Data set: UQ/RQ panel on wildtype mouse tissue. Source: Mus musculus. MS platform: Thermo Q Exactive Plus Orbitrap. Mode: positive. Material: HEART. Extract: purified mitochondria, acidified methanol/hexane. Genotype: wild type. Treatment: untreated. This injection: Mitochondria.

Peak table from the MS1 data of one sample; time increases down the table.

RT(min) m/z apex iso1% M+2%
8.29 910.261 6.7e4 - -
8.29 611.602 2.1e4 - -
8.29 701.404 2.1e4 - -
8.29 677.487 1.9e4 - -
8.29 913.728 1.8e4 - -
8.29 664.616 1.7e4 - -
8.29 713.446 2.6e4 - -
8.29 867.685 1.9e4 - -
8.29 733.554 1.8e4 - -
8.30 672.528 4.4e4 - -
8.30 927.190 2.0e4 - -
8.30 820.603 1.8e4 - -
8.30 645.511 1.7e4 - -
8.30 649.441 1.7e4 - -
8.30 674.507 1.6e4 - -
8.31 911.260 3.2e4 44 -
8.31 673.536 1.8e4 - -
8.31 961.821 2.3e4 - -
8.31 948.283 2.0e4 - -
8.31 832.655 1.9e4 - -
8.31 727.462 1.6e4 - -
8.31 744.582 1.8e4 - -
8.31 697.655 3.7e4 30 -
8.31 682.632 1.6e4 - -
8.31 978.793 1.6e4 - -
8.32 639.607 2.8e4 - -
8.32 601.472 2.0e4 - -
8.32 950.282 1.9e4 - -
8.32 717.557 1.6e4 - -
8.32 689.529 1.9e4 - -
8.32 962.826 1.6e4 - -
8.32 968.745 1.6e4 - -
8.32 854.575 1.8e4 - -
8.32 605.423 1.7e4 - -
8.33 937.836 2.9e4 - -
8.33 993.766 2.4e4 - -
8.33 949.284 1.8e4 - -
8.33 705.511 1.8e4 - -
8.33 638.604 5.5e4 - -
8.33 610.602 4.8e4 47 -
8.33 748.550 2.9e4 - -
8.33 686.532 2.4e4 - -
8.33 792.584 2.4e4 - -
8.33 869.711 2.3e4 - -
8.33 907.632 2.2e4 - -
8.33 863.618 2.0e4 55 -
8.33 649.441 2.0e4 - -
8.33 791.556 1.9e4 - -
8.33 633.638 1.7e4 26 -
8.33 666.639 5.1e4 49 -
8.33 879.623 3.8e4 69 30
8.33 835.578 3.0e4 - -
8.33 631.543 2.9e4 - -
8.33 774.446 2.4e4 29 -
8.33 713.440 2.2e4 48 -
8.33 924.773 1.7e4 - -
8.33 867.696 1.6e4 - -
8.33 937.827 3.6e4 - -
8.33 959.271 1.7e4 - -
8.34 911.815 3.6e4 - -
8.34 858.669 1.7e4 - -
8.35 614.484 3.4e4 - -
8.35 706.506 1.6e4 - -
8.35 977.789 2.4e4 - -
8.35 605.537 2.2e4 - -
8.35 840.559 1.7e4 - -
8.36 730.424 3.1e4 - -
8.36 957.273 2.1e4 - -
8.36 958.276 2.1e4 - -
8.36 776.585 1.9e4 - -
8.36 786.605 1.9e4 - -
8.36 891.677 1.7e4 - -
8.36 631.631 1.7e4 - -
8.36 682.486 2.4e4 - -
8.36 835.573 2.4e4 - -
8.36 793.595 2.1e4 - -
8.36 677.482 1.7e4 - -
8.36 749.539 1.6e4 - -
8.36 774.592 1.6e4 - -
8.36 832.656 1.8e4 - -
8.36 790.590 1.8e4 - -
8.36 700.557 1.9e4 - -
8.36 832.644 1.8e4 - -
8.36 617.469 1.8e4 - -
8.36 762.562 1.8e4 - -
8.37 953.786 3.7e4 - -
8.37 713.446 2.2e4 - -
8.37 869.706 3.7e4 - -
8.37 701.411 2.8e4 - -
8.37 867.687 2.7e4 - -
8.37 649.431 1.8e4 - -
8.37 633.648 1.6e4 - -
8.38 626.396 1.6e4 - -
8.38 994.766 2.4e4 - -
8.38 753.508 2.5e4 - -
8.38 645.504 2.2e4 - -
8.38 710.508 2.0e4 - -
8.39 661.503 2.3e4 26 -
8.39 638.613 3.9e4 - -
8.39 686.394 3.8e4 36 -
